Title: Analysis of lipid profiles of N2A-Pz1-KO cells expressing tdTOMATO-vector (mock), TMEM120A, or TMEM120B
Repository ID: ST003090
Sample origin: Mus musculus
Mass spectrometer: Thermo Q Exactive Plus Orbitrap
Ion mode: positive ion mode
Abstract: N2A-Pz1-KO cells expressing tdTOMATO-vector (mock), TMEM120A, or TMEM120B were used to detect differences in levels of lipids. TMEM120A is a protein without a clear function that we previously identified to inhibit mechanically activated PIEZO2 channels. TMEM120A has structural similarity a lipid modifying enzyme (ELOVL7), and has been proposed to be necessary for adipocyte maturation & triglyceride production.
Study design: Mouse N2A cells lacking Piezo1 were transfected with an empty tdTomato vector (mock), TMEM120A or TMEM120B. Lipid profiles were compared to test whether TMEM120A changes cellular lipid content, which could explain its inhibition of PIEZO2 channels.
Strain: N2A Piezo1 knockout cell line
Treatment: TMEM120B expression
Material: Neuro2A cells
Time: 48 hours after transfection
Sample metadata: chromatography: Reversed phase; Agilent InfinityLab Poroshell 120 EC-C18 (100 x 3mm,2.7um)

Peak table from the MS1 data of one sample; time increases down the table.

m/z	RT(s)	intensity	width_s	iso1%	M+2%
385.346	986	3.0e5	13	32	-
861.771	986	1.8e5	13	-	-
894.811	986	1.5e5	10	-	-
851.786	986	4.6e5	9	-	-
844.816	986	1.2e5	11	-	-
859.807	986	9.8e4	10	67	-
1038.881	987	2.9e5	20	58	-
923.787	987	2.6e5	10	-	-
722.656	987	2.3e5	14	-	-
539.445	987	8.5e4	7	-	-
906.847	987	7.3e5	11	61	21
892.831	988	7.2e5	11	61	18
598.612	988	4.1e5	11	45	-
952.816	988	3.1e5	15	77	-
793.740	988	1.8e5	13	-	-
870.823	988	1.0e5	10	-	-
557.455	988	8.8e4	10	-	-
751.693	988	3.0e5	13	48	13
948.800	988	1.8e5	11	73	-
745.652	988	9.6e4	12	-	-
918.847	989	4.7e5	11	-	-
834.788	989	2.9e5	15	63	-
533.884	989	2.6e5	438	-	-
549.487	989	8.8e4	7	-	-
722.643	989	3.8e5	10	48	-
729.620	989	1.6e5	15	-	-
978.831	989	1.1e5	15	68	-
794.743	989	9.7e4	13	-	-
898.785	990	7.3e5	13	64	-
744.649	990	1.5e5	15	-	-
919.850	990	3.3e5	12	-	-
721.573	990	1.4e5	15	-	-
853.724	991	7.4e5	13	64	-
932.863	991	4.4e5	12	72	-
877.804	991	3.6e5	11	-	-
728.617	991	2.8e5	16	-	-
580.602	991	1.1e5	12	51	-
854.758	991	2.4e5	10	-	-
889.746	992	1.1e5	12	-	-
722.577	992	7.9e4	8	-	-
810.754	993	7.9e5	12	60	-
884.790	993	7.3e5	15	64	15
855.761	993	1.6e5	9	-	-
783.762	993	1.2e5	9	-	-
952.852	994	6.4e5	13	56	21
912.858	994	5.5e5	10	68	-
924.800	994	5.2e5	16	62	-
509.492	994	4.5e5	11	-	-
759.683	994	3.1e5	10	-	-
911.809	994	2.8e5	15	-	-
606.618	994	2.0e5	11	37	-
938.838	994	1.5e5	10	-	-
958.878	994	1.5e5	12	82	-
917.813	994	1.3e5	9	57	-
630.618	994	1.1e5	12	52	-
824.805	994	2.6e5	10	55	22
838.821	994	2.6e5	10	54	23
944.863	994	1.7e5	12	-	-
409.382	994	9.6e4	13	-	-
737.701	995	2.4e5	9	53	-
880.774	995	1.6e5	10	66	-
481.461	995	1.1e5	11	39	-
841.724	995	1.1e5	11	-	-
943.828	995	1.0e5	11	-	-
910.806	996	4.2e5	15	-	-
879.740	996	3.3e5	12	63	-
763.716	996	1.5e5	10	64	-
914.864	996	1.2e5	9	-	-
938.873	996	4.3e5	12	66	26
864.836	996	2.2e5	11	59	20
510.496	996	1.7e5	11	-	-
760.686	996	1.5e5	11	-	-
945.866	996	1.1e5	13	-	-
830.759	997	1.5e5	9	58	-
785.698	998	3.4e5	10	55	17
850.819	998	2.7e5	9	50	-
964.852	998	1.2e5	9	60	-
535.508	999	1.9e5	12	-	-
901.803	999	7.9e5	16	-	-
595.602	999	5.6e5	9	44	9
640.659	999	2.9e5	8	-	-
876.835	999	8.5e4	8	-	-
856.774	1000	2.8e5	10	-	-
811.714	1000	1.5e5	10	-	-
905.756	1000	1.2e5	11	59	27
964.889	1000	1.0e5	12	68	-
617.583	1000	6.8e5	9	46	10
638.644	1000	1.4e5	9	-	-
955.834	1001	1.3e5	16	42	-
896.827	1001	9.2e4	7	-	-
641.663	1001	1.5e5	9	-	-
812.717	1001	9.1e4	10	-	-
867.740	1002	9.3e4	9	-	-
890.852	1002	8.2e4	13	66	-
954.831	1002	1.9e5	16	-	-
768.743	1002	1.5e5	11	63	-
716.633	1002	9.5e4	7	48	-
895.850	1003	3.3e5	10	38	-
857.777	1003	1.5e5	12	-	-
854.801	1003	1.0e5	13	-	-
829.725	1003	8.0e5	10	56	18
908.863	1003	5.1e5	11	-	-
888.800	1003	4.0e5	12	-	-
950.816	1003	2.3e5	19	-	-
693.557	1003	1.6e5	9	57	-
832.774	1005	3.7e5	16	60	-
827.779	1005	3.4e5	9	-	-
909.866	1005	3.4e5	10	-	-
889.803	1005	2.3e5	13	-	-
951.819	1005	1.7e5	18	-	-
980.847	1005	1.3e5	13	62	-
551.503	1005	1.2e5	13	-	-
914.814	1005	9.8e4	12	-	-
894.847	1005	5.5e5	10	-	-
794.758	1005	2.5e5	11	-	-
940.718	1005	9.0e4	10	45	-
910.869	1007	1.2e5	11	-	-
879.814	1007	6.7e5	13	-	-
905.834	1009	6.1e5	11	-	-
577.518	1009	9.8e4	13	45	-
960.894	1010	6.5e5	11	62	25
638.586	1010	1.7e5	15	54	-
795.762	1010	1.4e5	10	-	-
946.878	1010	6.9e5	11	74	25
669.557	1011	1.6e5	9	57	-
626.644	1011	8.4e4	9	-	-
926.816	1011	6.1e5	14	68	-
820.774	1012	1.5e5	11	55	-
720.576	1012	1.4e5	11	-	-
914.828	1012	1.2e5	13	-	-
692.633	1012	8.5e4	7	-	-
837.731	1012	9.6e4	9	-	-
912.821	1013	6.3e5	15	-	-
931.851	1013	2.3e5	11	-	-
986.910	1013	2.1e5	12	-	-
836.727	1013	9.8e4	10	-	-
972.894	1013	2.4e5	13	68	-
719.572	1013	2.3e5	11	-	-
953.834	1013	1.8e5	12	-	-
980.883	1014	2.0e5	17	69	24
882.789	1014	6.4e5	10	58	-
838.785	1014	5.4e5	12	58	22
907.771	1014	5.1e5	14	62	-
987.912	1014	1.5e5	13	-	-
917.777	1014	8.3e4	17	-	-
940.889	1015	2.1e5	10	72	25
742.649	1015	1.1e5	9	65	86
967.908	1015	1.0e5	10	31	-
866.852	1015	7.3e5	11	60	21
765.732	1015	6.3e5	10	54	18
913.824	1015	3.6e5	16	-	-
952.831	1015	2.7e5	14	-	-
523.471	1015	1.8e5	12	39	-
887.745	1015	8.2e4	9	-	-
966.904	1016	1.4e5	10	-	-
785.768	1017	2.7e5	10	14	-
789.720	1017	1.4e5	10	-	-
812.796	1017	9.9e4	9	-	-
793.755	1017	8.6e4	10	-	-
869.755	1017	8.0e4	9	56	-
913.760	1017	7.9e4	12	-	-
549.487	1018	1.2e5	12	-	-
908.805	1018	7.2e5	11	66	-
938.836	1018	2.7e5	17	67	-
652.601	1018	1.0e5	11	52	-
538.527	1019	3.5e5	12	-	-
846.789	1019	8.7e4	14	-	-
791.747	1019	6.2e5	10	49	-
563.539	1019	5.8e5	12	42	10
837.809	1019	4.6e5	11	-	-
858.789	1019	4.2e5	12	63	-
535.508	1020	4.1e5	11	42	-
693.627	1020	3.3e5	9	18	-
934.820	1020	1.3e5	12	-	-
619.541	1020	2.9e5	10	-	-
673.591	1020	1.8e5	8	58	-
863.824	1021	2.4e5	12	-	-
839.745	1021	6.2e5	11	58	-
918.883	1021	3.7e5	12	64	26
668.634	1021	2.7e5	6	-	-
818.767	1021	1.1e5	10	48	-
704.633	1021	1.0e5	9	55	-
935.824	1021	9.9e4	12	-	-
482.404	1021	8.0e4	40	-	-
884.805	1022	8.2e5	11	63	-
718.649	1022	6.1e5	10	56	15
904.867	1022	4.0e5	11	54	27
620.545	1022	1.5e5	9	25	-
716.633	1022	3.9e5	12	-	-
614.586	1022	1.6e5	9	64	-
817.762	1023	2.2e5	10	-	-
917.835	1023	2.1e5	13	-	-
669.637	1023	1.6e5	6	-	-
589.555	1023	1.4e5	7	41	-
561.523	1023	7.9e4	13	-	-
841.751	1024	1.1e5	11	-	-
933.787	1024	9.7e4	15	65	-
640.659	1024	1.9e5	10	49	-
889.761	1025	1.0e5	11	-	-
982.862	1025	1.1e5	12	-	-
